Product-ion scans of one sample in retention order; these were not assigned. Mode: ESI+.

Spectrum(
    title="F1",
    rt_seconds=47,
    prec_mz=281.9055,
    moz=[175.9330, 225.8915, 227.8793, 227.9034, 241.9369, 246.9761, 263.9052, 264.9045, 272.8824, 280.1695],
    i=[29, 31, 43, 22, 29, 21, 100, 43, 22, 22]
)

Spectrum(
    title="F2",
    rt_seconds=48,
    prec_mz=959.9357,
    moz=[299.9152, 388.4224, 649.6210, 765.6777, 777.2408, 782.3826, 825.4978, 825.9913, 958.0012, 958.1049],
    i=[14, 100, 40, 62, 66, 50, 14, 38, 30, 68]
)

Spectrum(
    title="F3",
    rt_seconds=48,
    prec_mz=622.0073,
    moz=[267.9435, 331.9499, 333.9509, 353.9706, 393.9747, 413.9821, 477.9845, 523.2850, 540.0098, 558.0245],
    i=[47, 42, 43, 38, 67, 36, 48, 34, 62, 100]
)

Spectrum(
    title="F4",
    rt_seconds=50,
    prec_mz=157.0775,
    moz=[99.0082, 123.1131, 124.9750, 133.9852, 142.9854],
    i=[13, 70, 61, 100, 85]
)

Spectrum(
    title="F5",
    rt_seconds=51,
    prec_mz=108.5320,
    moz=[91.0162, 98.5125, 103.1209],
    i=[5, 100, 9]
)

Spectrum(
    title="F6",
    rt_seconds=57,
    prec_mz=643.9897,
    moz=[312.8721, 334.9471, 391.9747, 450.8004, 490.4383, 510.9307, 520.3047, 567.9727, 579.2786, 606.7224],
    i=[99, 100, 69, 60, 94, 78, 81, 70, 85, 69]
)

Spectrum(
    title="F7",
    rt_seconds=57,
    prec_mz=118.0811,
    moz=[116.1398],
    i=[100]
)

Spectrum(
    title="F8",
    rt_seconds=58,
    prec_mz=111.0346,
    moz=[88.0193, 90.5245, 92.5416, 96.0094, 98.5131, 108.5428],
    i=[6, 100, 24, 32, 43, 33]
)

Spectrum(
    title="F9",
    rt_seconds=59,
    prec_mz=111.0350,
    moz=[79.0182, 88.0219, 97.0281, 99.0092, 100.0101],
    i=[56, 73, 100, 55, 56]
)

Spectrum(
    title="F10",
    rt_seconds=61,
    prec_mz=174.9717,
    moz=[133.0751, 139.9637, 156.9750, 157.1141, 158.0049, 164.9804, 174.9733],
    i=[10, 12, 8, 3, 12, 16, 100]
)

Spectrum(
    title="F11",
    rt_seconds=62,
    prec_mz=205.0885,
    moz=[105.0727, 136.9772, 144.0789, 146.0603, 152.9624, 158.9963, 170.0553, 187.0231, 188.0713, 188.1030],
    i=[23, 5, 22, 100, 28, 20, 12, 3, 95, 23]
)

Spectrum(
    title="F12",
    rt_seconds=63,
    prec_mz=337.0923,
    moz=[233.9450, 244.8717, 261.7269, 294.9125, 295.9405, 325.6969, 335.2250],
    i=[67, 100, 17, 75, 54, 17, 61]
)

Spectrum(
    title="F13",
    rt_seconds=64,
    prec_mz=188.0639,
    moz=[143.9937, 144.0806, 146.0584, 161.0741, 170.0530, 170.9641, 176.9863],
    i=[60, 34, 100, 12, 59, 48, 48]
)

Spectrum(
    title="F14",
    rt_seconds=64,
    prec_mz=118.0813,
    moz=[118.0845],
    i=[100]
)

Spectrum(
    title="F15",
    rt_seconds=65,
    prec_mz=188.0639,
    moz=[146.0598, 164.8344, 170.9626, 170.9858, 171.0664],
    i=[100, 6, 36, 32, 22]
)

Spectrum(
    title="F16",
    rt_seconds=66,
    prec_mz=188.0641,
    moz=[125.9830, 143.1075, 143.9939, 146.0614, 170.0063, 170.9767],
    i=[73, 87, 100, 60, 95, 73]
)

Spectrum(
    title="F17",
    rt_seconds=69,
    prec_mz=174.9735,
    moz=[105.0340, 121.0222, 143.0075, 148.0558, 149.9890, 152.9902, 156.9737, 164.8159, 174.9749],
    i=[10, 15, 7, 20, 3, 5, 19, 3, 100]
)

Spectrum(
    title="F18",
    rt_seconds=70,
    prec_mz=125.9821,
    moz=[78.9969, 82.0623, 89.9638, 99.0028, 106.9963, 117.0115],
    i=[77, 60, 65, 100, 27, 67]
)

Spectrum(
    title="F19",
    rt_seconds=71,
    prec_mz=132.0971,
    moz=[86.1036, 132.0988],
    i=[24, 100]
)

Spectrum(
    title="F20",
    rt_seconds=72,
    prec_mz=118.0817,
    moz=[118.0436, 118.0848, 118.1560],
    i=[11, 100, 4]
)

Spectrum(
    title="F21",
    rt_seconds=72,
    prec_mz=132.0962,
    moz=[86.0961, 87.0961, 87.1234, 114.9625],
    i=[100, 39, 34, 49]
)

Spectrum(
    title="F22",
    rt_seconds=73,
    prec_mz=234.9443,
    moz=[93.0819, 167.0249, 170.9178, 189.1271, 196.1194, 199.9309, 216.9411],
    i=[18, 100, 59, 61, 18, 87, 50]
)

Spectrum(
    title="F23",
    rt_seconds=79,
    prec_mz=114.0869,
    moz=[78.9651, 114.0908],
    i=[11, 100]
)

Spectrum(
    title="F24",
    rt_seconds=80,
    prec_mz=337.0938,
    moz=[158.9639, 193.1939, 263.0048, 277.0949, 292.8881, 295.1025, 299.9250, 310.9115, 333.2243, 334.8824],
    i=[59, 85, 65, 73, 82, 100, 72, 67, 82, 76]
)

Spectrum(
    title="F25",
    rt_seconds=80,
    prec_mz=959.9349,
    moz=[95.0095, 558.3886, 614.8435, 692.6946, 698.8438, 772.7166, 828.1255, 922.0065, 944.9738, 958.0065],
    i=[100, 50, 73, 57, 47, 52, 53, 48, 56, 87]
)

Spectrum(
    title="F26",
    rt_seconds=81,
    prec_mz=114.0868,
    moz=[94.8486, 110.9783, 114.0885],
    i=[6, 39, 100]
)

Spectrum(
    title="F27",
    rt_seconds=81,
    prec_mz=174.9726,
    moz=[115.0386, 120.9580, 138.9742, 156.9617, 157.1094, 158.0004],
    i=[80, 100, 76, 34, 66, 66]
)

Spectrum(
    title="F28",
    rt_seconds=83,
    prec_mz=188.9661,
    moz=[84.9583, 103.0519, 126.0672, 141.9486, 142.0605, 143.9896, 146.0619, 152.9552, 170.0705, 171.9614],
    i=[97, 70, 64, 62, 63, 67, 98, 74, 100, 76]
)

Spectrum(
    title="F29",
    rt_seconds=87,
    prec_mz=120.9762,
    moz=[84.9583, 85.0513, 88.0195, 102.9703, 102.9925, 120.9789],
    i=[100, 6, 13, 42, 6, 35]
)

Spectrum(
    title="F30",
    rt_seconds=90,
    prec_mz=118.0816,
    moz=[118.0847, 118.1074],
    i=[100, 10]
)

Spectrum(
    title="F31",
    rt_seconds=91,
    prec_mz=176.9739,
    moz=[124.9999, 130.0648, 136.0718, 141.9563, 153.9549, 157.9984, 159.9686],
    i=[62, 32, 50, 50, 32, 35, 100]
)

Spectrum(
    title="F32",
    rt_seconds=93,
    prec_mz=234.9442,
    moz=[84.9608, 197.9614, 199.9267, 218.1203],
    i=[97, 100, 80, 74]
)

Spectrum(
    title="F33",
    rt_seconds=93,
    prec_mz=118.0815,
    moz=[100.0210, 118.0853],
    i=[10, 100]
)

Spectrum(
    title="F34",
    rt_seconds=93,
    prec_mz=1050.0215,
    moz=[129.0337, 129.0503, 132.0982, 363.4263, 723.1292, 781.1084, 782.3112, 840.1910, 888.2906, 943.9799],
    i=[23, 100, 25, 17, 22, 20, 19, 17, 27, 17]
)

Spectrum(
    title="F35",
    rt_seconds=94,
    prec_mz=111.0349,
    moz=[79.0213, 88.0279],
    i=[100, 85]
)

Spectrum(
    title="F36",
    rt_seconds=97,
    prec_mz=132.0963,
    moz=[86.0965, 111.8737, 113.9614, 132.0988],
    i=[26, 5, 26, 100]
)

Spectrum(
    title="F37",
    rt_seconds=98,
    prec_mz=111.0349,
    moz=[79.0143, 87.0041, 90.9355, 97.0264, 97.9277, 108.0221],
    i=[24, 57, 7, 100, 65, 59]
)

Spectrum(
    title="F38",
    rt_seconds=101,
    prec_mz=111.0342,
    moz=[79.0173, 87.0024, 96.0083, 97.0275, 99.0119],
    i=[55, 88, 67, 100, 41]
)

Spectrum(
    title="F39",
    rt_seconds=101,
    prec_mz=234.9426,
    moz=[137.1732, 216.9360],
    i=[50, 100]
)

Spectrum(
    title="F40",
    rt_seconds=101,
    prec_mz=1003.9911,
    moz=[84.0779, 394.8705, 399.0513, 742.4233, 816.6385, 824.6392, 845.9619, 866.3689, 943.9926, 945.0074],
    i=[9, 7, 7, 10, 10, 8, 8, 8, 100, 29]
)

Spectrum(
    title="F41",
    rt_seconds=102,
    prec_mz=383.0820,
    moz=[148.0574, 189.9573, 289.7480, 311.7499, 326.3651, 340.4045, 344.7132, 366.8621, 381.3023],
    i=[71, 19, 23, 18, 100, 60, 24, 99, 71]
)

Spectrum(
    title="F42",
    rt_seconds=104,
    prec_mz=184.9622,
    moz=[84.9554, 106.9584, 139.0550, 148.9715, 149.1353, 159.9675, 163.0118, 166.9882],
    i=[50, 21, 10, 47, 100, 15, 69, 93]
)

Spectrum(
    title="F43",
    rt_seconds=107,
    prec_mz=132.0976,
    moz=[86.0943, 101.0314, 113.9641, 116.0697],
    i=[100, 64, 88, 41]
)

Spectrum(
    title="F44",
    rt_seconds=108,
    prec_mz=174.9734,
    moz=[83.8484, 158.0024],
    i=[15, 100]
)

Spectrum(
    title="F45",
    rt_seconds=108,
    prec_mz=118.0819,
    moz=[95.0305, 118.0855],
    i=[27, 100]
)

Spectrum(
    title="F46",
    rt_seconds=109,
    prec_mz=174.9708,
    moz=[124.9978, 138.9582, 152.9961, 156.9578],
    i=[73, 100, 62, 58]
)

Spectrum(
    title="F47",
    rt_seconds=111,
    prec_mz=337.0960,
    moz=[161.1100, 222.9421, 247.8481, 289.9077, 294.9168, 295.0857, 298.9028, 308.9049, 335.1631, 335.2183],
    i=[57, 60, 63, 76, 46, 52, 57, 57, 100, 71]
)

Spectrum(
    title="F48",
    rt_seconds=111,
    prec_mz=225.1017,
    moz=[120.0159, 130.9706, 172.0827, 184.9672, 202.0772],
    i=[81, 53, 40, 100, 57]
)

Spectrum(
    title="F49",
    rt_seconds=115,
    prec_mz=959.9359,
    moz=[129.0558, 197.0574, 665.4921, 667.6538, 730.7097, 863.6976, 941.0121, 944.9891, 958.0051, 958.0763],
    i=[80, 100, 67, 69, 64, 50, 85, 85, 93, 69]
)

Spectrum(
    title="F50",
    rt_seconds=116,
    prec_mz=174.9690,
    moz=[106.9900, 129.1013, 137.8878, 138.9616, 156.9763, 157.9618, 158.0027],
    i=[88, 46, 13, 52, 59, 59, 100]
)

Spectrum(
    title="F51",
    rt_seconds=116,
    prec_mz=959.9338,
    moz=[157.0770, 404.9543, 406.7918, 470.0891, 477.1632, 599.0527, 751.7585, 811.6520, 916.1091, 922.0141],
    i=[93, 94, 85, 83, 89, 51, 74, 70, 100, 51]
)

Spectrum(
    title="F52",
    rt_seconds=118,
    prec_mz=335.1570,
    moz=[275.1088, 288.8865, 289.9921, 310.9256, 312.9251, 316.8909, 317.2171],
    i=[100, 84, 68, 98, 77, 94, 97]
)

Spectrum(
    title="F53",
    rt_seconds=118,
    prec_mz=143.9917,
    moz=[84.9574, 97.0674, 99.0006, 120.0233, 124.9695, 125.0958, 125.9878, 138.9895],
    i=[100, 8, 77, 37, 33, 45, 79, 44]
)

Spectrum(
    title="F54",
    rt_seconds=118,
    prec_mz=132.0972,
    moz=[86.0939, 113.9555, 113.9798, 132.1002],
    i=[19, 9, 15, 100]
)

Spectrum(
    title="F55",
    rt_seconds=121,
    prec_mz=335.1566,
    moz=[97.9925, 138.0583, 205.0851, 229.0719, 234.1755, 261.8829, 264.0659, 294.9649, 301.1523, 314.9022],
    i=[59, 62, 44, 46, 100, 58, 52, 52, 52, 45]
)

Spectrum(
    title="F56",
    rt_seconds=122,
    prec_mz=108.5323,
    moz=[98.4193, 98.5108],
    i=[18, 100]
)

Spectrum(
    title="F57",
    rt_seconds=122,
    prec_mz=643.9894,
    moz=[175.9875, 329.9654, 363.1166, 430.3348, 453.1093, 483.1574, 547.7686, 559.0046, 559.4960, 584.4623],
    i=[72, 96, 100, 61, 58, 71, 62, 82, 65, 89]
)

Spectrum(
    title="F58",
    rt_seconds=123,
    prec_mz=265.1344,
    moz=[111.0790, 120.0797, 133.0597, 176.0789, 185.1290, 194.0307, 203.1015, 217.1185, 236.0833, 247.1335],
    i=[58, 63, 62, 53, 100, 66, 54, 69, 52, 100]
)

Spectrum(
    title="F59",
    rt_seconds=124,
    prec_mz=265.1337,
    moz=[106.0701, 160.0846, 170.0558, 183.1185, 199.1053, 201.1287, 217.1156, 230.1233, 247.1251, 247.1482],
    i=[54, 57, 66, 66, 50, 100, 80, 53, 54, 46]
)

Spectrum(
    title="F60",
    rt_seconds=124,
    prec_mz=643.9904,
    moz=[291.0796, 326.9941, 462.4342, 483.1525, 515.7779, 532.7678, 556.4073, 568.5188, 577.3970, 592.7972],
    i=[44, 74, 100, 65, 43, 62, 67, 55, 56, 54]
)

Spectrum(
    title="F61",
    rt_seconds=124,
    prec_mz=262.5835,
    moz=[166.9642, 177.0121, 181.0504, 182.0516, 191.0646, 201.0404, 229.0931, 242.0796, 244.0760, 251.0837],
    i=[35, 93, 87, 40, 42, 39, 39, 100, 59, 63]
)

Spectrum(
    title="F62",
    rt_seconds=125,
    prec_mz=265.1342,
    moz=[106.0268, 187.1081, 189.1305, 217.1189, 223.0098, 229.1247, 235.1310, 247.1477, 248.1401, 250.1783],
    i=[67, 94, 64, 48, 47, 79, 73, 100, 68, 48]
)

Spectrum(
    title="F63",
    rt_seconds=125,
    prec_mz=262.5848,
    moz=[98.9744, 175.0730, 195.0153, 209.0432, 211.0487, 219.0086, 227.0912, 242.0785, 245.0681, 251.0875],
    i=[35, 24, 31, 35, 25, 38, 32, 86, 30, 100]
)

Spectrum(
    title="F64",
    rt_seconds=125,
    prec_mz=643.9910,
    moz=[142.9915, 334.9793, 344.8358, 375.3100, 447.8549, 485.1570, 534.2714, 573.9878, 617.6647, 622.0607],
    i=[71, 56, 61, 60, 62, 56, 100, 56, 57, 76]
)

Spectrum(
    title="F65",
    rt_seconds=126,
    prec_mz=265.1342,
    moz=[105.0689, 131.0983, 140.0770, 162.0979, 181.0232, 205.0782, 209.0646, 211.1107, 247.1321, 248.9383],
    i=[72, 61, 60, 58, 60, 56, 54, 67, 100, 65]
)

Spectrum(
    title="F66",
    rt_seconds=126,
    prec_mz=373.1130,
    moz=[151.8166, 212.9718, 215.0217, 239.7738, 255.0229, 321.0879, 331.0892, 371.1147, 371.1807, 371.2061],
    i=[99, 54, 67, 16, 50, 30, 51, 54, 79, 100]
)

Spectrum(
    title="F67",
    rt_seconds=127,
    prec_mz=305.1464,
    moz=[137.0581, 138.0671, 156.9953, 161.0689, 185.1151, 186.1220, 198.0695, 219.0154, 263.0067, 268.0711],
    i=[100, 52, 13, 17, 22, 11, 16, 15, 14, 26]
)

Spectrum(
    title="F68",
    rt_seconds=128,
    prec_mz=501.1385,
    moz=[245.0593, 248.8558, 268.0826, 273.1316, 287.0854, 304.3252, 321.0051, 360.8765, 427.3435, 431.9371],
    i=[65, 100, 68, 61, 72, 64, 76, 94, 87, 67]
)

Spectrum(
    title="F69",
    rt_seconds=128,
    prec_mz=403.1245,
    moz=[202.1068, 230.0775, 287.8799, 299.9173, 300.9193, 328.1935, 333.3808, 343.1106, 368.8894, 401.2106],
    i=[62, 62, 57, 76, 56, 100, 78, 87, 64, 84]
)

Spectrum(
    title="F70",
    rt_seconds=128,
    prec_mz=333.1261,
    moz=[167.0710, 168.0750, 211.0902, 222.8628, 246.9240, 303.1256, 312.9326, 316.2520, 331.2043, 333.1248],
    i=[100, 14, 14, 12, 12, 36, 20, 19, 18, 12]
)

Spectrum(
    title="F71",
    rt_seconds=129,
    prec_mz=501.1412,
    moz=[137.0583, 169.0398, 207.0596, 229.0405, 303.1348, 317.0914, 325.1050, 378.8968, 396.4358, 485.0867],
    i=[100, 42, 33, 44, 42, 42, 55, 42, 35, 34]
)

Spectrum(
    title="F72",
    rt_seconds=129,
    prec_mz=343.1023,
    moz=[197.0252, 229.0820, 247.0763, 248.9354, 265.8927, 296.9017, 304.9581, 309.0013, 310.8796, 312.0888],
    i=[55, 59, 50, 80, 76, 41, 52, 65, 100, 67]
)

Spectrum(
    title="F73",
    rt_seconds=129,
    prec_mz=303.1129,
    moz=[111.0808, 137.0590, 138.0634, 139.0701, 147.0389, 162.0750, 179.0671, 185.1152, 223.0837, 273.1077],
    i=[10, 100, 26, 7, 7, 7, 11, 10, 8, 10]
)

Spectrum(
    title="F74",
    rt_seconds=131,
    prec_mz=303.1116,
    moz=[137.0591, 138.0613, 171.1303, 181.0689, 213.0612, 218.0918, 241.0955, 284.1523, 286.0940, 301.1601],
    i=[100, 14, 7, 9, 8, 8, 7, 7, 7, 8]
)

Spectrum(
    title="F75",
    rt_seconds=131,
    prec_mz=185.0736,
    moz=[109.1013, 125.0288, 125.0618, 153.0551, 154.0646, 162.0285, 166.9847, 170.0572, 171.0702, 173.9645],
    i=[56, 48, 44, 91, 100, 45, 56, 81, 41, 35]
)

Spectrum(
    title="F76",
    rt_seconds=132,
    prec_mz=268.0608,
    moz=[97.0263, 124.9993, 167.1061, 181.0468, 185.0803, 195.1056, 207.0191, 211.0495, 247.0060, 260.0708],
    i=[100, 48, 39, 44, 78, 41, 43, 50, 72, 56]
)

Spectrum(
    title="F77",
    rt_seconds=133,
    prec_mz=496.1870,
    moz=[170.0573, 185.0791, 186.0815, 210.0853, 214.0469, 259.0586, 268.0740, 281.1028, 317.1215, 347.1316],
    i=[9, 100, 10, 7, 7, 10, 8, 9, 15, 7]
)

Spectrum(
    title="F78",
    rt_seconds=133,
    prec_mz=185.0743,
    moz=[125.0571, 140.0401, 153.0496, 154.0583, 167.1069, 170.0556, 172.0231, 172.9640],
    i=[30, 26, 100, 41, 19, 26, 11, 14]
)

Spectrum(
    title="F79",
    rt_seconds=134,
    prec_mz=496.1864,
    moz=[133.0540, 185.0814, 186.0808, 209.0852, 227.0906, 237.0184, 259.0748, 281.0993, 317.1236, 347.1331],
    i=[11, 100, 16, 10, 26, 6, 10, 14, 14, 17]
)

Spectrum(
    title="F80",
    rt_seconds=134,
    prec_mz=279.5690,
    moz=[98.9709, 153.0549, 170.0504, 185.0839, 232.0601, 257.0469, 259.0655, 260.0668, 268.0686, 277.0717],
    i=[8, 14, 12, 24, 14, 11, 42, 9, 100, 35]
)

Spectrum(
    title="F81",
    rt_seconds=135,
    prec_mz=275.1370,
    moz=[146.9976, 153.0065, 183.0672, 185.0767, 185.1158, 215.0512, 216.9422, 237.0308, 259.0653, 268.0792],
    i=[42, 29, 31, 59, 41, 49, 37, 39, 100, 39]
)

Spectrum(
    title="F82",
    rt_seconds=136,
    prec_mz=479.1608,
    moz=[185.0804, 194.0576, 197.0816, 209.0800, 227.0898, 251.0894, 263.0923, 281.1019, 299.1092, 317.1217],
    i=[52, 26, 33, 100, 69, 23, 23, 60, 30, 31]
)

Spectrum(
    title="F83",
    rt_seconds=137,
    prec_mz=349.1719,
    moz=[153.0520, 157.0942, 185.0789, 186.0863, 211.0693, 225.0917, 269.1233, 271.0601, 298.8912, 318.9701],
    i=[9, 5, 100, 21, 6, 5, 7, 5, 6, 5]
)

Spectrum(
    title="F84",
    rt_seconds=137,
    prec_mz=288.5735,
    moz=[114.0826, 169.0484, 170.9940, 173.0515, 185.0772, 201.0059, 230.9333, 232.0624, 239.9410, 268.0703],
    i=[37, 33, 33, 32, 36, 49, 42, 69, 32, 100]
)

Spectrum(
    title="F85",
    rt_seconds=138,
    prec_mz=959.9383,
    moz=[201.0055, 287.0283, 351.1077, 483.1840, 498.1456, 501.9649, 668.8000, 718.2571, 719.5809, 810.3306],
    i=[32, 25, 24, 24, 100, 25, 23, 29, 34, 34]
)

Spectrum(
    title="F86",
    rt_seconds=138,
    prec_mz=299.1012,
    moz=[169.0716, 182.9579, 185.0796, 193.0552, 195.0309, 223.0519, 236.0112, 266.9473, 268.0717, 283.0786],
    i=[36, 36, 33, 31, 36, 39, 35, 42, 100, 51]
)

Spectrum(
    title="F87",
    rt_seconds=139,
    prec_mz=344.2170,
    moz=[133.0865, 177.1145, 242.0028, 273.1741, 283.1502, 298.9019, 327.2015, 328.2073, 329.2046, 336.8879],
    i=[16, 26, 11, 8, 12, 16, 100, 19, 10, 8]
)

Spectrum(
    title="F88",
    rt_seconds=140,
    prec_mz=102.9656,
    moz=[79.0177, 84.9581],
    i=[37, 100]
)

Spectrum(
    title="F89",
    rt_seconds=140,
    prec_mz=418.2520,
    moz=[133.0811, 167.0687, 189.1117, 207.0538, 212.0811, 296.8904, 342.9725, 394.3936, 401.2359, 402.2400],
    i=[11, 11, 29, 15, 12, 15, 14, 14, 100, 22]
)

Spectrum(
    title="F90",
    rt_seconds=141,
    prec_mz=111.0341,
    moz=[79.0165, 87.0324, 88.0220, 97.0248, 106.0676],
    i=[97, 9, 100, 11, 24]
)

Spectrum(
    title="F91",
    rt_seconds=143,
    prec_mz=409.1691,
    moz=[99.0412, 263.8789, 285.8696, 288.8344, 294.9290, 308.9082, 352.8251, 352.8714, 359.8633, 394.4648],
    i=[52, 57, 70, 68, 72, 97, 48, 100, 58, 70]
)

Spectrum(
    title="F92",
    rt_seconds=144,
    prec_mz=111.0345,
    moz=[88.0174, 97.0273, 99.0136],
    i=[72, 100, 66]
)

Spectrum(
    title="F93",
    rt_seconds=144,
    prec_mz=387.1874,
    moz=[135.1137, 161.1315, 189.1287, 207.1359, 208.1445, 225.1467, 280.8513, 310.9064, 338.8817, 371.2250],
    i=[12, 27, 10, 100, 11, 21, 9, 11, 9, 17]
)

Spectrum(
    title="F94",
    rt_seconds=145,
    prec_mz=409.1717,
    moz=[214.1410, 223.9246, 347.8362, 358.8662, 370.8905, 371.8441, 371.8868, 373.1270, 382.3506, 407.2781],
    i=[58, 98, 57, 68, 67, 100, 48, 47, 50, 62]
)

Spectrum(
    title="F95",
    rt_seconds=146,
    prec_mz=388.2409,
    moz=[123.0766, 133.0848, 149.0766, 153.0892, 177.1099, 207.1360, 208.1396, 283.1689, 371.2295, 372.2350],
    i=[7, 16, 5, 5, 10, 35, 10, 5, 100, 11]
)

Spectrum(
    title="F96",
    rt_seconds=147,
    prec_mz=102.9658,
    moz=[79.0152, 84.9589, 88.0245],
    i=[60, 100, 32]
)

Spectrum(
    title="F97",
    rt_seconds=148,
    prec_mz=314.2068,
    moz=[89.0602, 103.0754, 147.0993, 181.0499, 253.1611, 294.9579, 296.0752, 297.1896, 298.1913, 305.8868],
    i=[12, 13, 16, 11, 11, 7, 6, 100, 17, 8]
)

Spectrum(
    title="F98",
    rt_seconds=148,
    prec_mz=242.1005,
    moz=[145.0856, 155.1065, 167.0626, 172.9910, 176.0713, 181.0503, 194.0325, 214.0672, 220.0941, 223.0439],
    i=[72, 69, 67, 60, 100, 61, 55, 79, 82, 81]
)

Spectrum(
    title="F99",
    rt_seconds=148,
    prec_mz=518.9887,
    moz=[369.0732, 374.8567, 397.9002, 438.0945, 451.4955, 499.4930, 507.5018, 507.9978, 508.0951, 508.9980],
    i=[34, 47, 35, 35, 35, 54, 100, 36, 45, 35]
)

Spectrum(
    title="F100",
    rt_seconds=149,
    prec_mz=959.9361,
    moz=[246.0272, 321.1160, 399.0918, 460.5016, 483.1921, 487.0225, 641.0753, 845.0532, 869.5642, 957.9922],
    i=[83, 46, 53, 43, 41, 69, 54, 43, 41, 100]
)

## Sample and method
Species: Homo sapiens
Acquired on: maXis
Extract: ethanol-water 1:1
Method: C18 reverse phase, ESI positive, maXis
Material: facial skin swab
Clinical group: healthy
Data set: Shiseido skin samples
Repository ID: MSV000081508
